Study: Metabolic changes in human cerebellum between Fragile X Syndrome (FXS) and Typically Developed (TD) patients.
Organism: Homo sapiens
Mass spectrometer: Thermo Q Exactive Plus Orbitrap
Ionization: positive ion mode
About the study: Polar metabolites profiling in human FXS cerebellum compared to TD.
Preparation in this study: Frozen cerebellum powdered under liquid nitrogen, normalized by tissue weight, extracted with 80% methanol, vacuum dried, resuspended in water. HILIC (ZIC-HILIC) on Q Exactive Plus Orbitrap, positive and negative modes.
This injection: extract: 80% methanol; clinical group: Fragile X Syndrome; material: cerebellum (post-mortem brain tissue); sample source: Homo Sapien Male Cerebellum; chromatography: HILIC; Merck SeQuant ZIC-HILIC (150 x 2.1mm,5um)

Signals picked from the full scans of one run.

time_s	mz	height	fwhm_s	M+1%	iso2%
78	193.095	3.0e4	72	-	-
78	168.123	2.0e4	26	-	-
78	510.436	1.9e4	21	-	-
78	522.597	1.9e4	15	-	-
78	236.073	1.8e4	40	-	-
79	124.087	5.1e4	12	-	-
79	113.111	2.6e4	13	-	-
79	143.082	2.4e4	89	-	-
79	164.107	2.2e4	56	-	-
79	753.517	2.1e4	21	-	-
79	384.221	2.1e4	21	-	-
79	244.155	2.0e4	9	-	-
79	166.123	1.8e4	16	-	-
81	208.133	2.3e4	41	-	-
82	382.041	8.5e4	19	-	-
82	168.102	2.2e4	18	-	-
82	147.065	2.2e4	29	-	-
82	120.089	1.8e4	9	-	-
82	173.165	1.7e4	22	-	-
82	164.136	1.6e4	9	-	-
84	98.097	2.1e5	19	-	-
84	610.576	2.8e4	64	-	-
84	134.118	2.8e4	70	-	-
84	256.263	2.4e4	41	-	-
84	155.107	2.1e4	32	-	-
84	150.091	2.1e4	41	-	-
84	130.106	1.9e4	20	-	-
85	74.099	3.7e4	13	-	-
85	105.074	2.6e4	13	-	-
85	258.243	2.4e4	26	-	-
85	81.070	2.2e4	13	-	-
85	669.621	2.1e4	22	-	-
85	198.128	1.8e4	12	-	-
85	194.154	1.8e4	23	-	-
87	129.139	3.0e4	104	-	-
87	392.287	2.6e4	76	-	-
87	160.901	2.5e4	42	-	-
87	152.071	2.3e4	72	-	-
87	195.088	2.3e4	38	-	-
87	141.102	2.0e4	22	-	-
87	112.100	1.9e4	23	-	-
87	149.096	1.8e4	10	-	-
87	272.222	1.5e4	13	-	-
88	237.196	1.1e5	57	19	-
88	140.107	2.5e4	57	-	-
88	437.345	2.5e4	66	-	-
88	881.834	2.1e4	28	-	-
88	139.087	2.0e4	15	-	-
88	201.160	1.9e4	12	-	-
90	136.087	3.1e4	41	-	-
90	316.212	2.4e4	41	-	-
90	134.080	2.2e4	45	-	-
90	84.064	2.2e4	48	-	-
90	242.175	2.1e4	25	-	-
91	75.100	2.4e5	20	-	-
91	113.112	3.4e4	42	-	-
91	350.326	2.3e4	62	-	-
91	140.143	1.9e4	16	-	-
91	283.165	1.8e4	15	-	-
91	118.069	1.5e4	13	-	-
93	758.220	2.3e4	7	-	-
93	153.102	2.2e4	26	-	-
93	157.994	2.1e4	66	-	-
93	198.185	2.0e4	28	-	-
93	182.118	2.0e4	19	-	-
93	482.405	1.8e4	12	-	-
93	107.061	1.7e4	34	-	-
93	302.196	1.5e4	10	-	-
94	74.094	2.7e4	7	-	-
94	533.540	2.5e4	38	-	-
94	909.865	2.2e4	37	-	-
94	448.363	2.1e4	35	-	-
94	378.357	1.8e4	15	-	-
94	319.284	1.7e4	12	-	-
94	87.045	1.6e4	6	-	-
94	936.892	1.5e4	22	-	-
94	164.136	1.3e4	15	-	-
95	285.334	2.3e4	28	-	-
95	388.254	2.2e4	18	-	-
95	176.143	2.2e4	31	-	-
95	176.092	2.1e4	15	-	-
95	122.086	1.8e4	12	-	-
95	141.091	1.7e4	6	-	-
97	199.217	5.3e4	32	-	-
97	150.007	2.3e4	57	-	-
97	110.097	1.8e4	13	-	-
97	150.128	1.8e4	18	-	-
97	184.133	1.5e4	10	-	-
98	137.025	2.7e4	48	-	-
98	319.054	2.1e4	28	-	-
98	154.123	1.8e4	10	-	-
98	252.049	1.5e4	10	-	-
100	98.097	2.0e5	9	-	-
100	377.229	2.2e4	15	-	-
100	258.170	2.2e4	22	-	-
100	138.066	2.1e4	19	-	-
100	167.118	1.8e4	15	-	-
100	181.060	1.8e4	19	-	-
100	154.097	1.6e4	10	-	-
101	160.984	2.5e4	59	-	-
